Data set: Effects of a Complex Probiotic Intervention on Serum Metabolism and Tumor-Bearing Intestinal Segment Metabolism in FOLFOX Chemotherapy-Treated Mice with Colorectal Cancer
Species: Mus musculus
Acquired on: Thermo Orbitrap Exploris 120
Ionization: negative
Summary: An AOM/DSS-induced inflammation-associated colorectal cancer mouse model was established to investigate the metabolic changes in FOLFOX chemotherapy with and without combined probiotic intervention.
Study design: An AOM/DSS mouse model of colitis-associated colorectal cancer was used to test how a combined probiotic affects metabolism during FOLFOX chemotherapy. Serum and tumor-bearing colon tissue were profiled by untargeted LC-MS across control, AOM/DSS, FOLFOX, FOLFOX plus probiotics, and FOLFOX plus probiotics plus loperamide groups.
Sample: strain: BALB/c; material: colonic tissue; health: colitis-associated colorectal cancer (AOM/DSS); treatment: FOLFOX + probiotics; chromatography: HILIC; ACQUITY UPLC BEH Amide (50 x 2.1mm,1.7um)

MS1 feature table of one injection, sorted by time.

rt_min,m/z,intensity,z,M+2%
0.35,412.209,9.9e5,-,-
0.35,423.218,9.7e5,-,-
0.35,364.209,7.4e5,-,-
0.35,404.182,7.0e5,-,-
0.35,428.182,6.5e5,-,-
0.35,162.939,6.2e5,-,-
0.35,456.307,5.9e5,-,-
0.35,100.933,5.3e5,-,-
0.35,601.457,4.5e5,-,-
0.35,441.265,4.3e5,-,-
0.36,823.543,1.4e6,-,-
0.36,363.208,1.3e6,-,-
0.36,629.452,1.2e6,1,-
0.36,241.020,1.2e6,-,-
0.36,501.247,1.2e6,-,-
0.36,605.453,1.0e6,1,-
0.36,653.452,8.7e5,-,-
0.36,533.274,8.5e5,-,-
0.36,172.991,6.6e5,-,-
0.36,623.441,6.5e5,-,-
0.36,283.057,5.5e5,-,-
0.36,85.724,5.2e5,-,-
0.36,181.994,4.8e5,-,-
0.36,258.241,4.5e5,-,-
0.36,291.039,4.4e5,-,-
0.38,518.274,1.6e6,-,-
0.38,421.258,1.4e6,1,-
0.38,476.276,1.4e6,-,-
0.38,220.060,1.3e6,-,-
0.38,95.952,1.3e6,-,-
0.38,494.275,1.1e6,-,-
0.38,428.274,9.3e5,-,-
0.38,317.248,6.0e5,-,-
0.38,121.971,5.7e5,-,-
0.38,510.458,5.7e5,-,-
0.38,156.004,5.4e5,-,-
0.38,457.279,5.0e5,-,-
0.38,133.991,5.0e5,-,-
0.38,137.010,4.9e5,-,-
0.38,169.040,4.6e5,-,-
0.38,382.198,4.5e5,-,-
0.38,297.151,3.2e5,-,-
0.38,85.500,2.7e5,-,-
0.39,197.154,1.6e6,-,-
0.39,190.050,1.6e6,-,-
0.39,223.169,1.5e6,-,-
0.39,249.185,1.5e6,-,-
0.39,185.154,1.5e6,-,-
0.39,401.289,1.2e6,-,-
0.39,148.040,1.2e6,-,-
0.39,100.004,1.1e6,-,-
0.39,442.243,1.0e6,-,-
0.39,86.024,9.8e5,-,-
0.39,213.185,8.5e5,-,-
0.39,98.024,8.1e5,-,-
0.39,155.020,7.6e5,-,-
0.39,206.045,6.7e5,-,-
0.40,431.209,1.3e6,1,-
0.40,484.253,1.1e6,-,-
0.40,317.211,1.1e6,-,-
0.40,384.256,9.6e5,-,-
0.40,171.056,6.6e5,-,-
0.40,241.143,5.3e5,-,-
0.40,198.040,4.1e5,-,-
0.41,482.201,1.3e6,-,-
0.41,776.548,1.0e6,-,-
0.41,247.082,9.7e5,-,-
0.41,169.123,9.1e5,-,-
0.41,493.242,8.8e5,-,-
0.41,369.081,6.4e5,-,-
0.42,269.211,1.5e6,-,-
0.42,509.272,1.4e6,1,-
0.42,303.071,1.3e6,-,-
0.42,429.248,1.1e6,-,-
0.42,422.326,9.5e5,-,-
0.42,461.274,8.3e5,-,-
0.42,329.017,7.5e5,-,-
0.42,534.274,6.4e5,-,-
0.42,193.107,5.9e5,-,-
0.42,265.055,5.2e5,-,-
0.42,394.061,4.4e5,-,-
0.42,88.040,3.7e5,-,-
0.42,227.164,2.9e5,-,-
0.42,119.016,2.2e5,-,-
0.43,364.050,1.7e6,-,-
0.43,208.985,1.4e6,-,-
0.43,85.029,1.2e6,-,-
0.43,359.221,1.0e6,-,-
0.43,175.024,8.4e5,-,-
0.43,83.013,7.1e5,-,-
0.43,255.011,5.0e5,-,-
0.43,210.982,5.0e5,-,-
0.43,443.173,3.6e5,-,-
0.43,167.107,3.4e5,-,-
0.43,445.188,3.2e5,-,-
0.43,396.076,2.9e5,-,-
0.43,159.064,2.7e5,-,-
0.43,287.037,2.1e5,-,-
0.44,357.047,1.4e6,-,-
0.44,359.045,1.3e6,-,-
0.44,243.195,1.1e6,-,-
0.44,221.081,1.1e6,-,-
0.44,313.098,9.8e5,-,-
0.44,595.238,8.6e5,-,-
0.44,188.951,7.5e5,-,-
0.44,766.539,5.4e5,-,-
0.44,271.959,5.3e5,-,-
0.44,269.961,5.0e5,-,-
0.44,302.597,4.6e5,-,-
0.44,252.934,4.1e5,-,-
0.44,401.104,4.1e5,-,-
0.44,237.148,3.8e5,-,-
0.44,254.932,3.8e5,-,-
0.44,190.948,3.7e5,-,-
0.44,181.011,2.9e5,-,-
0.44,311.221,2.9e5,-,-
0.44,792.575,1.8e5,-,-
0.44,137.024,1.8e5,-,-
0.45,267.195,1.3e6,-,-
0.45,140.986,1.2e6,-,-
0.45,357.154,1.0e6,-,-
0.45,277.082,7.9e5,-,-
0.45,155.107,7.5e5,-,-
0.45,201.025,6.1e5,-,-
0.45,335.221,5.1e5,-,-
0.45,153.019,5.1e5,-,-
0.45,172.957,4.6e5,-,-
0.45,272.943,4.0e5,-,-
0.45,270.945,3.6e5,-,-
0.45,819.550,3.5e5,1,-
0.45,154.947,3.2e5,-,-
0.45,173.117,3.1e5,-,-
0.45,180.841,2.8e5,-,-
0.45,209.154,2.4e5,-,-
0.45,189.087,2.4e5,-,-
0.45,191.038,1.9e5,-,-
0.45,240.055,1.6e5,-,-
0.46,215.164,1.5e6,-,-
0.46,265.180,8.9e5,-,-
0.46,365.130,6.0e5,-,-
0.46,101.060,4.8e5,-,-
0.46,173.019,4.8e5,-,-
0.46,313.237,4.7e5,-,-
0.46,142.025,3.0e5,-,-
0.46,134.894,2.8e5,-,-
0.46,141.091,2.4e5,-,-
0.46,210.007,2.3e5,-,-
0.48,129.091,1.5e6,-,-
0.48,143.991,4.1e5,-,-
0.48,199.133,3.5e5,-,-
0.48,142.020,2.7e5,-,-
0.48,159.965,2.5e5,-,-
0.48,338.268,2.5e5,-,-
0.48,147.066,1.6e5,-,-
0.49,199.022,1.5e6,-,-
0.49,606.980,1.5e6,-,-
0.49,416.969,1.5e6,-,-
0.49,344.985,1.3e6,-,-
0.49,257.027,1.2e6,-,-
0.49,210.985,1.0e6,-,-
0.49,135.029,9.7e5,-,-
0.49,531.297,7.9e5,-,-
0.49,273.001,7.8e5,-,-
0.49,599.281,7.7e5,-,-
0.49,395.045,7.4e5,-,-
0.49,644.936,7.3e5,-,-
0.49,201.996,7.0e5,-,-
0.49,946.563,5.9e5,1,-
0.49,251.999,5.4e5,-,-
0.49,840.954,5.2e5,-,-
0.49,214.995,4.7e5,-,-
0.49,239.016,4.4e5,-,-
0.49,244.137,4.3e5,-,-
0.49,937.524,4.1e5,-,-
0.49,130.087,3.6e5,-,-
0.49,974.593,3.6e5,1,-
0.49,254.990,3.4e5,-,-
0.49,226.959,3.4e5,-,-
0.49,673.281,2.9e5,-,-
0.49,216.943,2.2e5,-,-
0.49,273.980,2.2e5,-,-
0.49,438.952,2.0e5,-,-
0.49,482.998,1.9e5,-,-
0.49,380.045,1.8e5,-,-
0.50,666.287,8.1e5,1,-
0.50,194.990,6.0e5,-,-
0.50,591.007,5.8e5,-,-
0.50,541.227,5.6e5,-,-
0.50,948.577,5.5e5,1,-
0.50,501.946,4.2e5,-,-
0.50,309.986,3.8e5,-,-
0.50,271.006,3.1e5,-,-
0.50,394.054,3.0e5,-,-
0.50,385.000,3.0e5,-,-
0.50,331.059,2.5e5,-,-
0.50,312.253,2.5e5,-,-
0.50,1160.573,2.4e5,-,-
0.50,198.933,2.4e5,-,-
0.50,498.972,2.3e5,-,-
0.50,563.208,2.2e5,-,-
